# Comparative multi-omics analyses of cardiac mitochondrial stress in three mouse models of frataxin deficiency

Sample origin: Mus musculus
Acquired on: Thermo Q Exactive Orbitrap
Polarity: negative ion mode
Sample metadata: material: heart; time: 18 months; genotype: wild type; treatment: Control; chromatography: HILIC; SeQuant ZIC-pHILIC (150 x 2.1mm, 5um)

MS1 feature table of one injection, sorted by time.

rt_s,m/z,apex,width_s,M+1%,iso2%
806,218.031,2.1e4,55,-,-
807,516.973,1.8e5,11,-,-
807,416.966,1.0e5,11,-,-
807,467.044,9.5e4,9,-,-
807,576.952,4.6e4,13,45,-
807,252.993,4.3e4,10,-,-
807,119.030,3.4e4,14,-,-
807,152.046,3.3e4,144,-,-
807,885.974,3.3e4,11,-,-
807,626.935,3.0e4,16,-,-
807,472.063,2.6e4,9,-,-
807,185.118,2.2e4,25,-,-
807,127.999,2.0e4,8,-,-
807,96.987,2.0e4,15,-,-
807,250.145,1.9e4,51,-,-
808,264.473,2.0e5,16,-,-
808,170.997,1.6e5,71,-,-
808,217.003,5.8e4,20,-,-
808,311.469,5.4e4,13,-,-
808,173.082,4.0e4,87,-,-
808,126.500,3.4e4,14,-,-
808,149.009,3.3e4,9,-,-
808,781.460,3.1e4,6,-,-
808,247.166,3.1e4,15,-,-
808,337.000,2.6e4,10,-,-
808,116.043,2.3e4,54,-,-
810,603.966,2.9e5,18,14,-
810,250.973,9.1e4,10,-,-
810,387.081,8.6e4,11,-,-
810,565.958,8.0e4,13,43,-
810,165.019,7.2e4,54,-,-
810,312.464,6.7e4,16,35,-
810,432.558,6.2e4,14,33,-
810,609.961,4.1e4,19,-,-
810,663.025,3.6e4,11,-,-
810,701.942,3.3e4,16,-,-
810,307.007,2.8e4,16,-,-
810,274.003,2.6e4,9,-,-
810,189.004,2.1e4,8,-,-
810,502.989,1.9e4,9,-,-
